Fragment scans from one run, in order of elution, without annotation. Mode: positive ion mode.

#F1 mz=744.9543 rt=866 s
idx;m/z;Height
1;543.1782;29
2;544.1987;19
3;607.3160;87
4;608.0655;24
5;608.3013;34
6;663.3782;1000
7;664.3802;431
8;665.3590;111
9;666.4392;22
10;741.4384;27

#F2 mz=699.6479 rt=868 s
idx;m/z;Height
1;330.0843;94
2;443.0528;141
3;472.1136;96
4;499.1535;1000
5;500.1308;202
6;527.2429;114
7;528.3905;150
8;555.1741;110
9;617.2863;78
10;655.5131;112

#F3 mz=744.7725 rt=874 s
idx;m/z;Height
1;551.1506;29
2;603.6779;18
3;607.2971;141
4;607.7234;20
5;608.2634;73
6;663.3782;1000
7;664.3538;463
8;665.1072;18
9;665.3459;75
10;666.3799;38

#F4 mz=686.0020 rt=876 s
idx;m/z;Height
1;330.9594;743
2;391.9906;557
3;404.9760;699
4;429.0530;761
5;444.1469;691
6;465.2716;544
7;491.2407;657
8;515.1983;548
9;526.1785;1000
10;684.3970;522

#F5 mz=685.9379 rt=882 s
idx;m/z;Height
1;287.0515;835
2;408.8973;298
3;424.1778;421
4;430.9285;372
5;464.3350;1000
6;526.4906;597
7;616.4280;457
8;636.5212;352
9;649.3129;537
10;669.5532;297

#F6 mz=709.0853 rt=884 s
idx;m/z;Height
1;446.1042;34
2;480.1798;39
3;607.2575;214
4;608.3457;153
5;639.4264;126
6;640.4263;61
7;662.9297;44
8;663.3750;1000
9;664.3632;443
10;665.2636;81

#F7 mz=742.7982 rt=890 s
idx;m/z;Height
1;316.9868;23
2;607.2737;165
3;607.5658;22
4;608.2560;148
5;609.2507;38
6;663.3477;1000
7;664.3557;393
8;665.4175;50
9;725.4511;23
10;740.8708;23

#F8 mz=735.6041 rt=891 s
idx;m/z;Height
1;454.1643;1000
2;455.1635;343
3;472.1846;428
4;473.1755;173
5;480.2108;318
6;481.2075;313
7;482.1691;116
8;498.2537;228
9;654.2845;89
10;701.4605;76

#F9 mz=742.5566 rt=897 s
idx;m/z;Height
1;551.2992;33
2;593.2582;31
3;607.2625;101
4;608.2623;161
5;663.3495;1000
6;664.3746;524
7;665.4410;50
8;719.9283;39
9;725.3620;56
10;740.8668;52

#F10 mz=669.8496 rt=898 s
idx;m/z;Height
1;412.2199;140
2;418.9786;116
3;465.2071;82
4;469.1267;1000
5;587.1811;69
6;589.3345;100
7;623.2909;91
8;625.4340;188
9;650.5694;191
10;651.4601;253

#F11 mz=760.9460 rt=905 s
idx;m/z;Height
1;235.9805;77
2;436.3238;25
3;480.1894;1000
4;481.2170;307
5;482.2045;59
6;498.2059;408
7;499.2335;125
8;500.1776;12
9;553.3031;16
10;571.1158;11

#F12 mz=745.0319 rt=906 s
idx;m/z;Height
1;485.2406;102
2;489.1811;260
3;608.1962;123
4;662.1088;84
5;663.3340;155
6;664.4529;1000
7;665.5330;99
8;666.3771;89
9;667.2296;90
10;743.5225;190

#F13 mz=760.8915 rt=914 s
idx;m/z;Height
1;235.9675;153
2;388.1327;53
3;480.2219;1000
4;481.2248;321
5;498.2271;504
6;499.1980;137
7;715.7407;43
8;722.3660;57
9;741.4907;52
10;744.4945;48

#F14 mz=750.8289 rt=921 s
idx;m/z;Height
1;308.8796;762
2;486.0753;1000
3;496.1075;982
4;497.1266;782
5;569.1154;574
6;593.4641;586
7;668.1784;542
8;690.5534;912
9;709.2408;615
10;711.1624;695

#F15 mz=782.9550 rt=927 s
idx;m/z;Height
1;319.1779;517
2;501.1903;523
3;524.9760;496
4;527.2433;470
5;599.4663;840
6;600.4606;586
7;695.2406;392
8;751.3348;475
9;754.5217;387
10;781.4130;1000

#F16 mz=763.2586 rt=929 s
idx;m/z;Height
1;404.0529;362
2;480.0942;526
3;480.4106;354
4;498.1826;447
5;530.1528;339
6;548.2637;495
7;579.3037;381
8;581.3402;356
9;682.4534;1000
10;743.4046;470

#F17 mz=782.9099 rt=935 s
idx;m/z;Height
1;254.9312;850
2;417.0601;532
3;443.2409;543
4;485.1914;622
5;525.6156;1000
6;527.1957;451
7;564.2718;455
8;570.3033;406
9;600.4470;495
10;765.4439;760

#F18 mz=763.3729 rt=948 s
idx;m/z;Height
1;324.8654;45
2;397.2104;65
3;562.2009;102
4;681.3870;122
5;681.8422;46
6;682.3926;1000
7;683.3489;413
8;743.4844;66
9;758.4284;90
10;761.4544;62

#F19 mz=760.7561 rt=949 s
idx;m/z;Height
1;413.1681;29
2;560.9023;60
3;561.2197;79
4;663.1813;41
5;664.3658;46
6;680.7348;76
7;681.4078;1000
8;682.1480;219
9;682.4185;279
10;683.3563;74

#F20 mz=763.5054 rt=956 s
idx;m/z;Height
1;481.2314;247
2;482.0919;1000
3;483.1005;253
4;498.0391;313
5;500.2274;862
6;682.2106;342
7;682.4983;253
8;683.4067;378
9;735.8055;416
10;761.4951;413

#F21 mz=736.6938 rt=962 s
idx;m/z;Height
1;236.0724;205
2;456.2115;1000
3;457.2192;299
4;474.2182;493
5;475.2209;147
6;480.1927;491
7;481.1921;134
8;498.1515;126
9;615.3340;210
10;616.3588;76

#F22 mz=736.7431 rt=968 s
idx;m/z;Height
1;236.0237;162
2;456.2118;1000
3;457.2213;295
4;474.2223;514
5;475.2275;150
6;480.1924;476
7;481.2028;151
8;498.2270;177
9;615.3954;217
10;616.3757;90

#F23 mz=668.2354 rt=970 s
idx;m/z;Height
1;412.1860;30
2;413.0843;34
3;430.9917;39
4;586.3214;438
5;587.2863;1000
6;587.9226;36
7;588.3689;347
8;589.3807;43
9;650.5814;56
10;652.5150;43

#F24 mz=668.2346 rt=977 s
idx;m/z;Height
1;407.0541;238
2;427.1467;196
3;456.1396;640
4;474.3060;272
5;586.2701;170
6;587.3564;1000
7;598.2095;357
8;622.2405;402
9;650.5217;211
10;666.3968;391

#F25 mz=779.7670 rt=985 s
idx;m/z;Height
1;370.9594;15
2;615.3356;32
3;659.4022;1000
4;660.3911;443
5;661.4265;113
6;662.3406;14
7;699.3950;12

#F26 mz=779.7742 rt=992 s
idx;m/z;Height
1;236.8344;13
2;471.1489;13
3;479.3338;17
4;615.2894;17
5;615.4286;13
6;659.3735;1000
7;660.4172;398
8;661.3484;94
9;661.5265;28
10;697.1468;22

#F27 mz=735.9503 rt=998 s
idx;m/z;Height
1;235.9480;48
2;456.1482;251
3;469.0677;45
4;474.2406;192
5;480.2774;153
6;481.0750;39
7;541.2717;40
8;615.3746;1000
9;616.3532;441
10;617.3221;72

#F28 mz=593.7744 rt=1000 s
idx;m/z;Height
1;183.9907;223
2;278.1467;242
3;311.9592;300
4;336.1554;1000
5;336.9933;257
6;355.0220;211
7;546.2405;264
8;557.4624;245
9;574.3684;229
10;575.4944;284

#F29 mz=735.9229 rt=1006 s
idx;m/z;Height
1;456.1434;1000
2;474.2374;364
3;498.0768;244
4;545.2406;149
5;575.3658;197
6;615.2596;555
7;626.3345;159
8;653.2653;262
9;655.2212;361
10;716.3824;138

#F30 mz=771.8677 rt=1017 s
idx;m/z;Height
1;489.2227;598
2;490.0905;91
3;514.0218;78
4;515.2358;1000
5;516.2240;358
6;578.4648;135
7;599.4031;571
8;600.4354;141
9;601.4131;93
10;754.5827;78

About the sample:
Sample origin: Fungi
MS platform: amaZon X
Preparation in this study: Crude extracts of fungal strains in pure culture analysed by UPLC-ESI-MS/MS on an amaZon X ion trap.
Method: UPLC-ESI-MS/MS, amaZon X
Setting: root endosphere isolate
Material: crude extract of pure fungal culture
Dataset: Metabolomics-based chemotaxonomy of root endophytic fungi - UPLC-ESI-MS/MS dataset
